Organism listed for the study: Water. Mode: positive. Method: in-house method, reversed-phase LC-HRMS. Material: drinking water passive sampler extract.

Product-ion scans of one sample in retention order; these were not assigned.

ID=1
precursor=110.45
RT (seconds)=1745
51.0224 : 26, 53.0375 : 22
55.0520 : 23, 55.9336 : 99
57.9335 : 999, 58.0639 : 264
59.0717 : 112, 59.9294 : 339
61.9259 : 39, 62.9275 : 231
64.9255 : 57, 65.0364 : 23
67.9334 : 39, 71.9282 : 208
72.9366 : 201, 74.9356 : 22
77.0368 : 45, 77.0392 : 44
79.0534 : 30, 80.0476 : 32
81.9364 : 42, 83.9347 : 39
89.9381 : 48, 91.0519 : 33
98.9595 : 68, 100.9540 : 27
100.9568 : 28, 103.9522 : 23

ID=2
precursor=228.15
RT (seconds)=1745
55.0530 : 999, 57.0691 : 716
67.0523 : 575, 77.0355 : 837
77.0380 : 777, 79.0521 : 910
81.0682 : 638, 91.0519 : 845
93.0657 : 688, 93.0684 : 828
93.0711 : 701, 95.0836 : 702
105.0659 : 786, 105.0703 : 703
107.0466 : 521, 107.0844 : 446
109.0986 : 538, 119.0832 : 897
119.0863 : 739, 129.0660 : 434
131.0802 : 564, 133.0987 : 503
137.9607 : 432, 143.0829 : 453
143.0863 : 472, 145.1001 : 431
155.0813 : 469, 169.0999 : 454

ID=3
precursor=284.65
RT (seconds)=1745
55.0176 : 655, 55.0530 : 938
57.0680 : 665, 57.0701 : 709
60.0783 : 578, 69.0663 : 713
69.0687 : 506, 81.0657 : 485
95.0850 : 999, 105.0688 : 755
107.0830 : 613, 109.0972 : 772
109.1016 : 491, 119.0802 : 499
119.0832 : 639, 119.0863 : 517
121.1002 : 722, 133.0647 : 853
135.1146 : 489, 143.0796 : 497
143.0829 : 491, 145.0967 : 746
145.1001 : 539, 147.1161 : 533
157.0983 : 639, 159.1107 : 547
173.1290 : 565, 282.2180 : 648

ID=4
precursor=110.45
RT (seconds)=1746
55.0530 : 22, 55.9325 : 89
55.9346 : 101, 57.0319 : 20
57.9345 : 999, 58.0639 : 230
59.0717 : 101, 59.9294 : 344
61.9259 : 39, 62.9286 : 199
64.9266 : 58, 65.0375 : 23
67.9346 : 39, 71.9294 : 214
72.9366 : 182, 77.0380 : 50
79.0521 : 23, 80.0476 : 25
81.9364 : 48, 83.9372 : 41
89.9381 : 51, 91.0506 : 23
91.0533 : 29, 98.9595 : 85
100.9554 : 30, 103.9537 : 26

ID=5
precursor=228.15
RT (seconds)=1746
55.0530 : 919, 55.0551 : 595
57.0680 : 734, 67.0523 : 601
69.0687 : 441, 77.0355 : 673
77.0380 : 800, 79.0509 : 503
79.0546 : 450, 81.0682 : 465
91.0533 : 816, 93.0684 : 934
95.0836 : 588, 105.0674 : 951
107.0830 : 507, 109.1001 : 478
119.0832 : 999, 121.0971 : 444
121.1002 : 483, 128.0599 : 487
129.0660 : 563, 129.0692 : 498
130.1576 : 454, 143.0829 : 680
143.0863 : 621, 145.0984 : 595
157.0983 : 619, 159.1124 : 450

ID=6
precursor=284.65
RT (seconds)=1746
55.0166 : 511, 55.0541 : 408
57.0701 : 411, 60.0805 : 999
67.0534 : 403, 69.0687 : 454
81.0669 : 472, 81.0695 : 448
91.0506 : 480, 95.0822 : 635
105.0659 : 445, 105.0703 : 576
107.0830 : 527, 119.0817 : 564
119.0848 : 510, 121.0986 : 401
131.0834 : 548, 133.0614 : 561
133.0663 : 376, 134.0934 : 394
135.1179 : 374, 145.0967 : 392
149.0226 : 376, 183.1146 : 393
202.8667 : 486, 282.2132 : 437
282.2203 : 722, 282.2250 : 376

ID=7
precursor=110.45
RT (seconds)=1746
51.0214 : 21, 55.0541 : 23
55.9336 : 111, 57.9335 : 999
58.0639 : 246, 59.0717 : 103
59.9294 : 340, 61.9259 : 35
62.9286 : 206, 64.9266 : 53
65.0375 : 21, 67.9334 : 41
71.9282 : 212, 72.9366 : 210
74.9356 : 25, 77.0368 : 47
79.0534 : 28, 80.0476 : 28
81.9351 : 47, 83.9347 : 29
83.9372 : 29, 89.9381 : 44
91.0519 : 27, 98.9595 : 72
98.9637 : 38, 100.9554 : 32
103.9537 : 27

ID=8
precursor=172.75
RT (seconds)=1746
55.0541 : 728, 57.0691 : 525
57.9335 : 425, 62.9275 : 999
64.9277 : 540, 71.9282 : 638
71.9306 : 490, 72.9354 : 500
72.9378 : 489, 77.0355 : 407
77.0380 : 421, 79.0534 : 578
81.0682 : 390, 89.9368 : 635
89.9394 : 481, 91.0533 : 903
98.9595 : 581, 105.0688 : 706
107.0481 : 679, 107.0510 : 461
115.0520 : 462, 119.0817 : 546
119.0848 : 597, 126.9661 : 631
128.0615 : 440, 128.0647 : 393
129.0692 : 396, 135.0428 : 775

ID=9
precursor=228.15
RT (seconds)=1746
55.0541 : 827, 57.0680 : 687
57.0712 : 477, 67.0523 : 457
77.0368 : 999, 79.0534 : 708
81.0682 : 689, 91.0533 : 898
93.0670 : 811, 93.0697 : 695
95.0850 : 507, 105.0688 : 757
107.0466 : 580, 107.0830 : 404
107.0859 : 434, 109.0986 : 427
115.0550 : 415, 119.0832 : 761
119.0878 : 580, 121.0986 : 525
129.0660 : 554, 129.0692 : 491
131.0834 : 600, 133.1003 : 474
143.0813 : 544, 145.1001 : 547
155.0830 : 454, 157.1001 : 562

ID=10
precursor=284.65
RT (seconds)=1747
57.0669 : 597, 57.0691 : 753
57.0712 : 535, 60.0794 : 737
69.0687 : 620, 69.0710 : 624
81.0682 : 837, 93.0670 : 512
95.0863 : 682, 105.0674 : 988
105.0717 : 580, 107.0844 : 631
119.0802 : 761, 119.0863 : 541
121.1002 : 556, 133.0614 : 839
133.0663 : 999, 133.0970 : 626
134.0950 : 786, 141.0682 : 514
143.0829 : 616, 145.1018 : 680
157.1001 : 537, 159.1124 : 687
202.8667 : 633, 215.8866 : 516
215.8907 : 504, 282.2203 : 605

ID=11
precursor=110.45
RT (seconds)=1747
51.0214 : 26, 55.0530 : 24
55.9336 : 102, 57.9345 : 999
58.0639 : 238, 59.0728 : 91
59.9293 : 351, 61.9259 : 30
62.9286 : 199, 64.9254 : 52
65.0375 : 22, 67.9334 : 45
71.9282 : 210, 72.9366 : 184
74.9356 : 21, 77.0380 : 44
79.0521 : 42, 80.0488 : 28
80.9381 : 28, 81.9364 : 51
83.9359 : 42, 89.9394 : 46
91.0519 : 30, 91.0546 : 30
98.9595 : 65, 100.9526 : 26
100.9554 : 24, 103.9536 : 29

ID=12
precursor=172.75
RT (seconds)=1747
55.0530 : 439, 57.0680 : 591
57.0701 : 483, 62.9264 : 967
62.9286 : 870, 64.9266 : 576
71.9270 : 490, 72.9366 : 511
79.0509 : 337, 79.0534 : 348
89.9368 : 496, 91.0532 : 999
98.9567 : 374, 98.9595 : 369
98.9623 : 327, 102.0898 : 368
105.0674 : 588, 107.0481 : 447
115.0520 : 450, 119.0832 : 618
126.9661 : 550, 126.9692 : 408
128.0599 : 430, 129.0659 : 327
129.0691 : 335, 133.0986 : 336
135.0395 : 445, 135.0444 : 522

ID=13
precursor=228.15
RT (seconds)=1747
55.0530 : 999, 57.0680 : 594
67.0523 : 542, 77.0368 : 756
79.0521 : 497, 81.0682 : 539
91.0519 : 691, 91.0559 : 559
93.0670 : 566, 93.0697 : 858
95.0822 : 462, 95.0850 : 525
105.0674 : 692, 105.0702 : 561
107.0815 : 427, 109.0971 : 358
109.1001 : 364, 115.0505 : 356
119.0832 : 691, 128.0599 : 392
129.0675 : 389, 130.1576 : 427
131.0850 : 430, 133.0986 : 528
133.1019 : 380, 135.0770 : 388
143.0812 : 392, 145.0967 : 387

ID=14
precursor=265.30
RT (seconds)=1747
55.0520 : 343, 57.0680 : 648
57.0701 : 593, 57.0722 : 354
81.0669 : 430, 105.0674 : 483
107.0858 : 323, 109.1001 : 363
115.9648 : 386, 119.0817 : 352
121.0986 : 323, 131.0850 : 379
133.0970 : 425, 133.1003 : 355
143.0812 : 357, 144.1715 : 316
145.0984 : 359, 157.0983 : 369
157.1018 : 336, 159.1160 : 568
171.1158 : 421, 183.1127 : 328
185.1301 : 420, 199.1447 : 337
229.1858 : 316, 229.1986 : 484
256.2910 : 412, 256.2999 : 999

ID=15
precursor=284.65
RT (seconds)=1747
55.0541 : 595, 57.0680 : 581
57.0712 : 470, 60.0794 : 624
69.0663 : 460, 79.0509 : 550
81.0695 : 575, 91.0519 : 396
91.0546 : 663, 95.0822 : 503
95.0850 : 496, 105.0688 : 669
109.0986 : 412, 119.0817 : 529
121.0986 : 447, 131.0802 : 389
131.0850 : 448, 133.0581 : 499
133.0630 : 642, 133.0662 : 999
133.0970 : 389, 133.1019 : 412
135.1162 : 529, 145.0984 : 483
159.1142 : 441, 202.8647 : 455
282.2203 : 563, 282.2250 : 667

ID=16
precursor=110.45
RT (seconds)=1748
51.0224 : 23, 55.0530 : 26
55.9325 : 101, 55.9346 : 79
56.9418 : 22, 57.9335 : 999
58.0639 : 224, 59.0717 : 86
59.9293 : 360, 61.9270 : 45
62.9275 : 215, 64.9254 : 56
67.9334 : 40, 71.9282 : 210
72.9366 : 204, 77.0368 : 67
79.0534 : 29, 80.0476 : 33
80.9393 : 24, 81.9364 : 42
83.9359 : 41, 89.9381 : 41
89.9408 : 28, 91.0519 : 34
91.0546 : 29, 98.9581 : 67
100.9554 : 26, 103.9536 : 30

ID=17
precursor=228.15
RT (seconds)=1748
55.0530 : 735, 57.0680 : 979
58.0639 : 432, 67.0523 : 597
67.0546 : 455, 77.0368 : 936
79.0521 : 565, 79.0546 : 642
91.0492 : 483, 91.0519 : 999
93.0683 : 895, 105.0674 : 977
107.0481 : 571, 107.0815 : 479
117.0680 : 561, 119.0847 : 734
121.0970 : 498, 129.0691 : 802
130.1544 : 452, 131.0834 : 488
133.0986 : 580, 143.0812 : 719
145.0984 : 717, 145.1018 : 583
155.0812 : 493, 157.1000 : 476
159.1142 : 507, 167.0813 : 472

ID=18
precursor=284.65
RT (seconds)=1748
55.0520 : 585, 57.0690 : 417
60.0794 : 490, 67.0523 : 406
69.0698 : 442, 81.0669 : 630
81.0695 : 521, 95.0822 : 428
105.0674 : 999, 107.0829 : 509
107.0858 : 503, 109.0971 : 396
109.1001 : 449, 119.0832 : 797
121.1001 : 497, 131.0818 : 470
133.0630 : 624, 133.0662 : 578
133.0986 : 386, 134.0933 : 590
145.1001 : 427, 157.0983 : 449
159.1142 : 402, 202.8627 : 374
202.8707 : 379, 266.9975 : 377
282.2155 : 495, 282.2226 : 681

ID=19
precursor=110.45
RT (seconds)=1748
53.0375 : 21, 55.9326 : 102
57.9335 : 999, 58.0640 : 242
58.9402 : 20, 59.0717 : 88
59.9294 : 380, 61.9259 : 34
62.9276 : 212, 64.9255 : 52
65.0364 : 27, 65.0387 : 23
67.9335 : 37, 71.9282 : 212
72.9355 : 175, 77.0381 : 54
79.0535 : 38, 80.0489 : 32
81.9365 : 42, 83.9373 : 46
89.9369 : 40, 91.0533 : 30
98.9582 : 65, 98.9610 : 73
100.9555 : 29, 103.9523 : 23
103.9552 : 23, 108.0776 : 22

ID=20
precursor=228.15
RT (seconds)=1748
55.0531 : 815, 57.0691 : 824
67.0524 : 551, 69.0687 : 455
77.0368 : 999, 79.0522 : 652
81.0683 : 546, 81.0708 : 607
91.0520 : 824, 91.0560 : 464
93.0671 : 724, 95.0851 : 567
105.0675 : 826, 107.0482 : 431
107.0831 : 583, 109.1002 : 441
119.0833 : 680, 121.0987 : 401
129.0693 : 517, 130.1545 : 356
130.1577 : 423, 131.0819 : 375
133.0972 : 612, 143.0814 : 364
143.0864 : 505, 145.0986 : 604
155.0692 : 365, 159.1126 : 449

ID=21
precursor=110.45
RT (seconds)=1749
51.0224 : 31, 55.0541 : 26
55.9337 : 82, 57.9335 : 999
58.0650 : 214, 59.0717 : 100
59.9294 : 358, 61.9259 : 42
62.9287 : 199, 64.9266 : 53
67.9335 : 33, 67.9358 : 28
71.9282 : 210, 72.9355 : 220
74.9357 : 26, 77.0368 : 55
79.0509 : 33, 79.0535 : 36
80.0477 : 35, 80.9407 : 28
81.9352 : 38, 83.9373 : 45
89.9382 : 41, 91.0507 : 36
91.0533 : 33, 98.9610 : 67
100.9555 : 29, 103.9538 : 26

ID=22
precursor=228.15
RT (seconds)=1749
55.0531 : 999, 57.0691 : 670
57.0712 : 657, 67.0535 : 554
69.0687 : 406, 77.0381 : 895
79.0522 : 571, 81.0683 : 785
91.0520 : 899, 93.0685 : 793
95.0851 : 439, 105.0675 : 834
107.0467 : 559, 107.0497 : 446
107.0816 : 659, 117.0682 : 393
119.0818 : 563, 119.0849 : 838
121.0987 : 532, 128.0616 : 399
129.0661 : 486, 131.0835 : 650
133.1004 : 531, 143.0831 : 485
145.0986 : 479, 155.0831 : 450
157.0967 : 447, 157.1002 : 502

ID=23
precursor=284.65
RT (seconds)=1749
55.0541 : 592, 57.0691 : 984
60.0784 : 934, 60.0806 : 999
67.0547 : 523, 69.0676 : 546
81.0683 : 806, 91.0520 : 600
93.0685 : 594, 95.0837 : 916
105.0646 : 845, 105.0689 : 748
107.0874 : 540, 109.0987 : 725
119.0818 : 664, 119.0864 : 588
121.0956 : 509, 121.1003 : 710
133.0615 : 920, 133.0988 : 488
133.1020 : 631, 135.1131 : 476
143.0848 : 679, 147.1128 : 478
159.1144 : 517, 202.8669 : 756
282.2206 : 810, 282.2277 : 509

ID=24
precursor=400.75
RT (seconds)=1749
95.0864 : 33, 107.0831 : 31
109.0973 : 31, 119.0849 : 52
137.0998 : 34, 140.0647 : 32
152.0629 : 59, 152.0664 : 72
181.0953 : 50, 269.1401 : 60
269.1470 : 52, 311.2887 : 40
311.3011 : 30, 317.0617 : 38
343.7098 : 30, 346.7095 : 35
348.7200 : 56, 375.0947 : 34
375.1001 : 42, 383.3042 : 32
397.1982 : 32, 398.2145 : 292
398.2257 : 999, 399.2153 : 75
399.2237 : 142, 399.2293 : 148
399.2349 : 132, 399.2433 : 77

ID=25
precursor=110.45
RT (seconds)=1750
51.0224 : 25, 55.0520 : 39
55.9326 : 107, 57.9335 : 999
58.0639 : 228, 59.0717 : 98
59.9294 : 351, 61.9259 : 31
62.9286 : 214, 64.9255 : 47
65.0364 : 32, 65.0386 : 36
67.9335 : 41, 71.9294 : 225
72.9354 : 216, 74.9356 : 23
77.0368 : 67, 79.0534 : 38
80.0476 : 35, 80.9393 : 25
81.9351 : 47, 83.9360 : 38
83.9385 : 32, 89.9381 : 46
91.0533 : 50, 98.9609 : 81
100.9554 : 41, 103.9537 : 25

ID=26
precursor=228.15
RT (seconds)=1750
55.0530 : 639, 57.0680 : 676
57.0701 : 999, 67.0535 : 666
77.0356 : 828, 77.0380 : 877
79.0521 : 649, 81.0670 : 515
81.0695 : 480, 91.0506 : 920
93.0670 : 805, 95.0836 : 557
105.0674 : 939, 107.0452 : 517
117.0666 : 494, 119.0802 : 692
119.0832 : 870, 119.0863 : 635
121.0986 : 549, 129.0676 : 510
131.0818 : 535, 131.0850 : 560
133.0971 : 522, 143.0813 : 939
145.0984 : 577, 157.0966 : 482
157.1001 : 619, 169.0999 : 498

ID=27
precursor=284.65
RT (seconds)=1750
55.0530 : 656, 57.0691 : 814
60.0773 : 617, 60.0794 : 690
60.0827 : 757, 69.0687 : 618
81.0682 : 597, 81.0708 : 530
93.0643 : 699, 93.0697 : 465
95.0836 : 686, 105.0674 : 828
107.0830 : 589, 107.0859 : 534
109.1001 : 481, 119.0832 : 841
121.1017 : 567, 121.1048 : 540
131.0834 : 906, 133.0630 : 922
133.0663 : 615, 134.0950 : 804
143.0830 : 526, 145.1018 : 792
159.1125 : 552, 282.2157 : 743
282.2227 : 999, 282.2298 : 477

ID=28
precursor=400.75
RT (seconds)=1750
81.0682 : 32, 105.0674 : 37
109.0986 : 37, 119.0832 : 30
140.0662 : 28, 152.0645 : 64
152.0680 : 59, 181.0914 : 37
181.0951 : 33, 269.1375 : 50
269.1468 : 78, 269.1583 : 34
311.2934 : 29, 348.7119 : 36
350.7124 : 42, 358.1019 : 31
375.0998 : 45, 375.1079 : 51
375.1188 : 31, 381.2397 : 29
383.3039 : 46, 383.3094 : 31
398.2254 : 999, 398.2506 : 38
399.2065 : 48, 399.2206 : 162
399.2290 : 193, 399.2374 : 127

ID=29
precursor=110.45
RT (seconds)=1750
51.0214 : 24, 55.0541 : 23
55.9336 : 95, 57.0330 : 20
57.9335 : 999, 58.0639 : 192
59.0717 : 80, 59.9294 : 342
61.9270 : 37, 62.9275 : 243
64.9255 : 56, 65.0364 : 27
67.0535 : 21, 67.9335 : 40
71.9282 : 207, 72.9354 : 194
77.0368 : 54, 79.0509 : 25
79.0534 : 27, 80.0476 : 26
81.9364 : 45, 83.9360 : 44
89.9381 : 41, 89.9408 : 28
91.0533 : 36, 98.9595 : 96
100.9554 : 32, 103.9522 : 21

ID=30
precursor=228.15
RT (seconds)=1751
55.0530 : 859, 57.0691 : 786
67.0511 : 584, 67.0535 : 535
77.0380 : 802, 79.0521 : 598
81.0695 : 545, 91.0533 : 918
93.0684 : 611, 93.0711 : 589
105.0674 : 999, 107.0496 : 443
107.0844 : 553, 109.0972 : 405
117.0666 : 404, 119.0832 : 692
119.0878 : 517, 121.0631 : 430
121.0971 : 451, 129.0676 : 483
131.0818 : 616, 133.0971 : 512
135.0787 : 405, 142.0771 : 408
143.0846 : 637, 145.1001 : 544
157.0983 : 402, 171.1159 : 406

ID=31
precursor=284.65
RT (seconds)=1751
57.0680 : 687, 60.0805 : 895
69.0687 : 556, 81.0670 : 999
81.0708 : 486, 91.0519 : 462
95.0823 : 749, 105.0660 : 858
105.0703 : 622, 109.1016 : 439
115.9633 : 408, 119.0863 : 501
121.0971 : 400, 121.1002 : 517
133.0630 : 743, 134.0918 : 448
134.0950 : 436, 143.0813 : 427
143.0846 : 705, 145.0951 : 495
157.1001 : 473, 171.1159 : 400
202.8668 : 383, 202.8708 : 424
250.9632 : 391, 282.2157 : 743
282.2251 : 387, 282.2793 : 415

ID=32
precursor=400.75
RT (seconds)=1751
121.1017 : 30, 140.0662 : 52
140.0695 : 29, 152.0645 : 72
152.0715 : 30, 159.1125 : 28
181.0933 : 31, 269.1422 : 87
269.1468 : 67, 269.1514 : 85
317.0565 : 38, 317.0640 : 33
327.0786 : 33, 343.7069 : 31
345.7035 : 33, 348.7145 : 39
348.7197 : 33, 350.7097 : 38
350.7203 : 36, 375.0944 : 36
375.1025 : 53, 375.1079 : 52
398.2254 : 999, 399.2065 : 30
399.2206 : 142, 399.2262 : 148
399.2318 : 210, 399.2374 : 132

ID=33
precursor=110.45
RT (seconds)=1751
51.0214 : 22, 55.9336 : 100
57.9335 : 999, 58.0639 : 172
59.0728 : 83, 59.9293 : 324
61.9270 : 37, 62.9286 : 206
64.9254 : 46, 65.0363 : 33
67.9334 : 35, 71.9282 : 207
72.9354 : 177, 77.0368 : 55
79.0521 : 29, 79.0546 : 24
80.0476 : 24, 80.9393 : 23
81.9364 : 48, 83.9359 : 35
89.9381 : 39, 91.0532 : 43
98.9595 : 77, 100.9540 : 34
103.9522 : 26

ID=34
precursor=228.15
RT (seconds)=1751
55.0530 : 999, 57.0680 : 687
67.0534 : 496, 77.0368 : 701
77.0405 : 457, 79.0509 : 698
79.0534 : 764, 81.0682 : 707
91.0519 : 926, 91.0546 : 992
93.0670 : 737, 93.0697 : 814
95.0822 : 459, 105.0688 : 915
107.0859 : 567, 109.0986 : 466
109.1015 : 440, 117.0695 : 424
119.0817 : 785, 121.0986 : 614
128.0583 : 450, 129.0659 : 510
133.1003 : 600, 143.0812 : 426
143.0846 : 580, 145.1001 : 486
157.0983 : 430, 159.1160 : 455

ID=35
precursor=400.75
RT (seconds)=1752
55.0176 : 41, 131.0464 : 71
131.0496 : 41, 133.0986 : 42
152.0645 : 69, 152.0680 : 54
159.1160 : 40, 181.0951 : 40
269.1352 : 47, 269.1421 : 103
269.1490 : 77, 269.1559 : 45
317.0589 : 65, 317.0639 : 56
345.7060 : 43, 348.7118 : 45
348.7196 : 43, 375.0942 : 73
375.0997 : 59, 375.1078 : 48
381.2424 : 57, 383.2543 : 46
398.2225 : 965, 398.2281 : 999
398.2421 : 146, 399.2261 : 158
399.2317 : 194, 399.2485 : 61

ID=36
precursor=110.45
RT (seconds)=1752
55.9325 : 97, 57.9345 : 999
58.0639 : 218, 58.9412 : 24
59.0728 : 83, 59.9293 : 386
61.9259 : 39, 61.9292 : 20
62.9275 : 223, 64.9266 : 41
65.0375 : 22, 67.9323 : 34
71.9282 : 209, 72.9354 : 186
74.9356 : 21, 77.0368 : 44
77.0392 : 37, 79.0546 : 31
80.0476 : 23, 80.0501 : 23
81.9351 : 43, 83.9359 : 36
89.9381 : 46, 91.0519 : 29
98.9609 : 72, 100.9540 : 22
103.9537 : 26

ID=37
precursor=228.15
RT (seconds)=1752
55.0530 : 817, 57.0690 : 668
67.0523 : 611, 67.0546 : 439
77.0368 : 833, 79.0521 : 794
81.0682 : 474, 81.0707 : 446
91.0532 : 950, 93.0670 : 700
95.0822 : 640, 105.0688 : 999
107.0481 : 424, 107.0815 : 448
107.0859 : 435, 119.0832 : 735
120.0534 : 410, 121.1001 : 408
129.0659 : 457, 129.0691 : 416
131.0834 : 500, 133.0986 : 470
133.1035 : 428, 143.0829 : 478
145.1001 : 528, 155.0707 : 438
157.0965 : 464, 159.1142 : 430

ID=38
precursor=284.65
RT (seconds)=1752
55.0530 : 594, 57.0680 : 687
57.0712 : 987, 60.0783 : 999
69.0675 : 464, 81.0669 : 787
83.0841 : 463, 91.0506 : 540
91.0532 : 439, 93.0684 : 454
95.0809 : 463, 95.0836 : 764
105.0688 : 889, 107.0829 : 855
109.0986 : 634, 119.0847 : 546
121.1001 : 545, 129.0659 : 456
131.0834 : 473, 133.0614 : 663
134.0966 : 497, 145.0984 : 606
159.1142 : 576, 200.8661 : 521
279.0923 : 445, 282.2203 : 683
282.2250 : 605, 282.2745 : 469

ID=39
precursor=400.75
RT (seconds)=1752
55.0155 : 58, 55.0176 : 55
81.0669 : 65, 109.0986 : 56
119.0832 : 66, 152.0628 : 49
152.0662 : 68, 163.0698 : 50
181.0932 : 55, 225.1107 : 66
269.1398 : 88, 269.1444 : 110
269.1490 : 72, 311.2908 : 69
345.7008 : 51, 346.7169 : 62
348.7091 : 122, 348.7196 : 50
375.1024 : 57, 375.1078 : 60
381.2341 : 52, 384.3159 : 51
397.2425 : 66, 398.2225 : 999
398.2281 : 878, 399.2177 : 123
399.2317 : 174, 399.2373 : 148

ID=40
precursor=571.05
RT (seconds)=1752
146.0707 : 414, 331.1177 : 362
359.1014 : 233, 375.0970 : 999
376.1064 : 719, 435.2000 : 727
436.1963 : 509, 515.2480 : 274
517.2481 : 194, 523.2906 : 205
525.2386 : 194, 531.1334 : 713
532.1401 : 270, 533.1348 : 209
535.2211 : 259, 535.2568 : 249
541.2792 : 192, 543.2538 : 207
553.1114 : 397, 553.2798 : 202

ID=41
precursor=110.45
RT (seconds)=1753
53.0364 : 21, 54.9354 : 21
55.9336 : 96, 57.0319 : 21
57.9334 : 999, 58.0639 : 167
58.9412 : 21, 59.0717 : 75
59.9293 : 359, 61.9270 : 38
62.9286 : 183, 64.9265 : 43
67.9334 : 32, 71.9281 : 169
72.9366 : 176, 77.0355 : 33
77.0392 : 34, 79.0508 : 23
79.0533 : 23, 80.0488 : 27
81.9338 : 33, 81.9376 : 41
83.9359 : 36, 89.9381 : 38
91.0532 : 37, 98.9594 : 69
100.9553 : 28

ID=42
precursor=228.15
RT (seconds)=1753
55.0176 : 435, 55.0530 : 833
57.0690 : 660, 67.0546 : 443
77.0380 : 964, 79.0521 : 806
81.0682 : 431, 81.0707 : 430
91.0492 : 592, 91.0532 : 999
93.0683 : 731, 105.0659 : 606
105.0688 : 763, 107.0829 : 479
109.0986 : 421, 117.0695 : 407
119.0816 : 738, 119.0862 : 682
121.0985 : 495, 128.0599 : 443
131.0849 : 570, 133.0970 : 449
133.1002 : 472, 145.1001 : 432
145.1034 : 405, 155.0812 : 457
157.1000 : 433, 159.1141 : 489

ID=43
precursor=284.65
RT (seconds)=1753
55.0530 : 999, 57.0680 : 905
59.0468 : 500, 60.0805 : 573
69.0675 : 893, 69.0698 : 884
71.0829 : 635, 81.0656 : 632
81.0682 : 634, 83.0828 : 505
83.0866 : 549, 95.0849 : 684
105.0688 : 724, 107.0815 : 496
107.0844 : 786, 109.0971 : 658
121.1001 : 744, 125.0952 : 581
131.0801 : 521, 131.0833 : 533
133.0613 : 537, 135.0786 : 556
145.0984 : 492, 147.1126 : 507
157.1000 : 515, 282.2131 : 712
282.2178 : 786, 282.2249 : 585

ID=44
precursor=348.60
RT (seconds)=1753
55.0551 : 140, 57.0680 : 116
69.0675 : 180, 81.0682 : 143
83.0828 : 129, 105.0673 : 138
107.0829 : 135, 119.0479 : 146
119.0832 : 156, 133.0597 : 228
133.0630 : 226, 133.0678 : 115
157.1000 : 113, 159.1124 : 161
165.0460 : 999, 197.1250 : 138
200.1027 : 144, 207.1118 : 146
244.7920 : 127, 303.1508 : 141
326.9616 : 135, 327.0733 : 165
327.0784 : 117, 335.1636 : 114
335.1765 : 325, 335.1842 : 170
336.1822 : 131, 346.1811 : 123

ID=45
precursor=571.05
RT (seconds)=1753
105.0328 : 131, 134.0689 : 114
146.0673 : 180, 331.1100 : 186
359.1066 : 159, 375.1050 : 325
376.1171 : 412, 435.1910 : 999
436.1961 : 370, 441.7849 : 124
516.2522 : 120, 521.2756 : 138
527.2964 : 165, 531.1234 : 454
532.1172 : 137, 535.2241 : 224
539.2624 : 171, 544.1833 : 121
553.0848 : 115, 553.1046 : 220

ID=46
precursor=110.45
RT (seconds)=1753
51.0223 : 30, 55.0530 : 30
55.9325 : 83, 57.9334 : 999
58.0650 : 228, 59.0717 : 93
59.9293 : 366, 61.9259 : 43
62.9275 : 204, 64.9254 : 54
65.0363 : 28, 67.0523 : 23
67.9323 : 44, 67.9346 : 43
71.9281 : 233, 72.9354 : 218
77.0355 : 42, 77.0380 : 52
79.0533 : 33, 80.0488 : 33
80.9709 : 36, 81.9363 : 53
83.9346 : 37, 89.9394 : 47
91.0519 : 41, 91.0559 : 29
98.9608 : 75, 100.9539 : 30

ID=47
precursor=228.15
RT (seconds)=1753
55.0165 : 495, 55.0530 : 700
55.0561 : 415, 57.0669 : 512
57.0690 : 547, 77.0355 : 698
79.0521 : 554, 79.0546 : 495
81.0682 : 785, 91.0505 : 761
93.0656 : 584, 93.0683 : 859
95.0836 : 567, 105.0673 : 999
107.0495 : 462, 107.0844 : 643
117.0695 : 437, 119.0832 : 738
119.0862 : 701, 121.1001 : 455
131.0833 : 411, 133.0986 : 416
142.0771 : 450, 143.0829 : 511
145.0967 : 431, 145.1017 : 446
147.1143 : 422, 157.0982 : 517

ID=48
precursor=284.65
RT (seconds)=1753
55.0520 : 456, 55.0540 : 458
57.0680 : 978, 60.0783 : 718
60.0816 : 471, 67.0534 : 505
69.0686 : 701, 71.0853 : 636
81.0682 : 645, 95.0822 : 966
95.0863 : 469, 105.0673 : 542
105.0702 : 663, 107.0800 : 451
107.0844 : 584, 109.0986 : 573
109.1030 : 486, 119.0847 : 999
121.1001 : 604, 121.1032 : 451
133.0597 : 440, 133.0630 : 662
133.0954 : 499, 135.1145 : 507
143.0812 : 431, 169.0979 : 431
169.1016 : 413, 282.2202 : 509

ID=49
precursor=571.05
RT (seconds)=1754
146.0690 : 172, 331.1125 : 158
375.0941 : 237, 375.1023 : 182
375.1131 : 399, 376.1008 : 161
376.1063 : 188, 376.1117 : 232
435.1881 : 886, 435.1939 : 999
435.2057 : 778, 436.1932 : 341
436.1991 : 419, 436.2049 : 409
436.2166 : 367, 437.1936 : 148
513.2740 : 166, 523.2358 : 143
531.1105 : 223, 531.1202 : 268
531.1331 : 222, 532.1172 : 143
535.2112 : 218, 535.2307 : 162
535.2404 : 170, 539.2493 : 168
539.2624 : 146, 544.1866 : 159

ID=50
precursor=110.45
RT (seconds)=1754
55.9336 : 94, 57.0319 : 23
57.9335 : 999, 58.0639 : 234
59.0717 : 87, 59.9293 : 341
61.9270 : 33, 62.9275 : 227
64.9254 : 50, 65.0375 : 28
67.9334 : 42, 71.9282 : 211
72.9354 : 197, 77.0355 : 46
77.0380 : 48, 79.0534 : 24
80.0488 : 29, 80.9709 : 48
81.9364 : 48, 83.9359 : 58
83.9385 : 35, 89.9381 : 41
91.0519 : 38, 91.0546 : 39
98.9595 : 63, 100.9526 : 24
100.9554 : 31, 103.9551 : 31

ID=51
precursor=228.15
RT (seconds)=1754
55.0176 : 604, 55.0530 : 792
57.0690 : 629, 67.0523 : 589
69.0698 : 538, 77.0368 : 975
79.0509 : 532, 79.0534 : 642
81.0682 : 650, 81.0707 : 421
91.0519 : 999, 93.0684 : 955
105.0674 : 883, 107.0495 : 425
107.0815 : 428, 109.0986 : 418
115.9618 : 424, 117.0665 : 493
119.0832 : 871, 128.0599 : 492
129.0659 : 427, 131.0834 : 531
137.9607 : 512, 142.0754 : 443
143.0812 : 540, 143.0846 : 490
145.0984 : 495, 157.1000 : 507
